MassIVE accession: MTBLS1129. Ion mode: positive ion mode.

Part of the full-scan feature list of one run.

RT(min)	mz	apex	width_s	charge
7.54	289.250	1.0e4	3	-
7.54	385.345	1.9e4	3	1
7.54	334.204	1.4e4	3	1
7.54	318.225	1.3e4	3	1
7.54	293.177	1.1e4	3	1
7.54	299.195	5.2e3	2	-
7.54	350.178	4.4e3	2	-
7.56	735.670	2.2e4	3	-
7.56	796.545	7.7e3	2	1
7.56	742.778	6.1e3	1	-
7.56	714.737	2.9e4	2	1
7.56	473.416	2.4e4	2	-
7.56	377.185	1.9e4	3	2
7.56	159.076	1.9e4	2	1
7.56	804.398	1.3e4	3	1
7.56	753.361	1.1e4	2	1
7.56	325.138	1.0e4	2	-
7.56	378.184	9.2e3	2	2
7.56	360.210	8.7e3	2	2
7.56	529.252	7.6e3	3	1
7.56	585.319	4.3e3	3	1
7.56	703.450	4.3e3	4	-
7.57	484.437	1.6e4	3	1
7.58	755.365	5.4e3	4	-
7.58	327.215	2.7e4	3	1
7.58	207.137	1.6e4	3	1
7.58	605.549	1.4e4	50	1
7.58	203.178	8.2e3	3	-
7.58	717.681	6.2e3	2	-
7.58	703.848	5.8e3	4	-
7.58	836.608	5.8e3	4	-
7.58	688.387	5.7e3	3	-
7.58	757.373	5.7e3	3	-
7.58	121.100	5.2e3	3	-
7.58	792.567	4.7e3	3	-
7.58	358.161	4.3e3	3	-
7.58	700.520	4.2e3	7	-
7.58	161.094	4.2e3	3	-
7.59	235.169	3.0e4	3	-
7.59	768.580	2.9e4	3	1
7.59	118.064	2.5e4	179	-
7.59	733.380	2.3e4	2	1
7.59	669.416	2.0e4	5	1
7.59	359.166	1.9e4	3	-
7.59	850.551	1.7e4	3	1
7.59	804.547	1.5e4	3	1
7.59	687.389	1.5e4	3	1
7.59	754.538	1.5e4	3	1
7.59	627.533	1.4e4	44	1
7.59	782.851	1.1e4	2	-
7.59	411.180	9.2e3	5	1
7.59	876.568	8.2e3	3	1
7.59	128.061	8.1e3	3	-
7.59	675.429	7.8e3	3	1
7.59	115.053	7.4e3	3	-
7.59	135.116	7.3e3	3	-
7.59	633.520	7.0e3	3	1
7.59	249.185	6.9e3	3	-
7.59	177.163	6.9e3	3	-
7.59	131.085	6.8e3	3	-
7.59	848.538	6.8e3	3	1
7.59	601.519	6.4e3	19	1
7.59	209.153	6.2e3	3	-
7.59	778.538	6.1e3	3	-
7.59	770.610	5.6e3	7	1
7.59	816.582	5.5e3	3	-
7.59	740.557	5.3e3	2	-
7.59	592.469	5.3e3	6	1
7.59	702.543	5.0e3	4	-
7.59	346.274	4.9e3	3	-
7.59	191.178	4.8e3	3	-
7.59	604.536	4.7e3	29	-
7.59	471.332	4.7e3	23	-
7.59	91.054	4.6e3	3	-
7.59	137.131	4.4e3	3	-
7.59	793.555	4.4e3	3	-
7.59	189.127	4.3e3	2	-
7.59	147.117	4.3e3	3	-
7.59	163.147	4.3e3	4	-
7.59	105.069	4.2e3	3	-
7.59	744.584	2.3e4	10	1
7.59	746.594	2.1e4	41	1
7.59	813.682	1.1e4	34	1
7.59	772.612	1.0e4	44	1
7.59	732.553	9.8e3	35	-
7.59	245.224	7.8e3	3	-
7.59	417.197	6.9e3	4	-
7.59	271.279	6.4e3	2	-
7.59	594.485	6.3e3	12	-
7.59	223.167	6.2e3	3	-
7.59	171.116	5.8e3	2	-
7.60	182.961	4.6e3	32	-
7.61	657.495	7.2e3	3	1
7.61	673.472	1.6e4	2	1
7.62	425.286	2.2e4	3	1
7.62	415.236	2.1e4	3	1
7.62	350.258	2.0e4	2	2
7.62	239.237	1.6e4	3	1
7.62	185.117	1.5e4	4	2
7.62	205.633	1.2e4	3	2
7.62	342.269	7.8e3	2	-
7.62	313.594	7.1e3	2	-
7.62	342.770	5.7e3	2	-
7.62	190.000	5.3e3	3	-
7.62	360.245	4.6e3	3	-
7.62	515.162	4.5e3	3	-
7.62	399.258	9.4e3	4	-
7.62	353.265	5.2e3	2	-
7.62	214.620	4.4e3	3	-
7.63	218.151	4.2e3	10	-
7.63	229.139	6.2e3	30	-
7.64	429.301	6.1e3	4	-
7.65	407.315	1.9e4	3	1
7.65	343.286	1.8e4	11	-
7.65	174.127	5.1e3	3	-
7.66	369.209	2.7e4	2	1
7.66	389.177	1.4e4	3	1
7.66	385.179	6.5e3	2	-
7.66	353.235	5.5e3	2	-
7.66	149.082	4.6e3	3	-
7.68	343.787	7.8e3	29	-
7.68	443.214	6.8e3	2	-
7.68	799.543	4.7e3	4	-
7.68	741.535	1.3e4	3	-
7.68	623.314	1.2e4	16	1
7.68	344.242	9.7e3	3	1
7.68	360.223	8.0e3	3	-
7.68	470.456	8.0e3	2	1
7.68	259.242	7.8e3	3	1
7.68	583.323	7.6e3	13	1
7.68	546.487	7.5e3	3	1
7.68	830.567	6.3e3	3	-
7.68	711.537	5.2e3	3	-
7.68	303.216	5.2e3	3	1
7.68	764.546	5.1e3	3	1
7.68	749.509	5.0e3	2	-
7.68	707.590	4.8e3	20	-
7.68	814.688	4.5e3	15	-
7.68	599.503	4.5e3	13	-
7.68	629.547	4.5e3	23	-
7.68	91.053	4.2e3	3	-
7.69	754.538	3.1e4	3	1
7.69	752.522	2.2e4	2	1
7.69	834.597	2.1e4	3	-
7.69	742.537	2.1e4	3	1
7.69	335.165	2.0e4	3	1
7.69	725.830	2.0e4	2	-
7.69	835.663	1.7e4	3	-
7.69	790.560	1.6e4	3	1
7.69	666.481	1.5e4	3	1
7.69	778.536	1.5e4	3	1
7.69	848.537	1.4e4	3	1
7.69	723.495	1.4e4	3	-
7.69	808.873	1.4e4	2	-
7.69	175.148	1.2e4	3	-
7.69	603.533	1.2e4	32	-
7.69	793.555	1.1e4	3	-
7.69	836.614	1.1e4	3	-
7.69	824.551	1.1e4	3	-
7.69	189.163	1.0e4	3	-
7.69	161.131	1.0e4	3	-
7.69	639.390	1.0e4	3	1
7.69	207.176	8.9e3	2	-
7.69	163.147	8.7e3	3	-
7.69	179.142	8.7e3	3	-
7.69	147.116	8.7e3	3	-
7.69	193.158	8.3e3	3	-
7.69	878.577	8.0e3	3	1
7.69	616.468	7.3e3	3	1
7.69	780.835	7.3e3	2	-
7.69	133.099	7.1e3	2	-
7.69	135.116	6.9e3	4	-
7.69	575.503	6.8e3	34	-
7.69	221.224	6.7e3	3	-
7.69	818.598	6.2e3	3	1
7.69	565.314	5.5e3	13	-
7.69	165.127	5.2e3	2	-
7.69	709.492	5.1e3	49	-
7.69	588.439	5.0e3	4	1
7.69	625.519	4.8e3	16	1
7.69	543.481	4.5e3	2	-
7.69	714.535	4.4e3	2	-
7.69	109.100	4.3e3	3	-
7.69	413.266	2.0e4	14	1
7.69	798.539	2.0e4	3	-
7.69	361.235	1.9e4	6	-
7.69	876.568	1.8e4	3	1
7.69	724.517	1.2e4	5	-
7.69	740.554	1.2e4	3	-
7.69	393.198	1.2e4	3	1
7.69	707.375	1.2e4	2	-
7.69	816.582	1.1e4	3	1
7.69	577.518	8.9e3	35	1
7.69	149.132	8.4e3	3	-
7.69	341.160	7.7e3	3	-
7.69	828.549	7.3e3	3	-
7.69	406.264	6.5e3	34	-
7.69	105.069	5.7e3	3	-
7.69	721.473	5.6e3	3	-
7.69	119.085	5.3e3	3	-
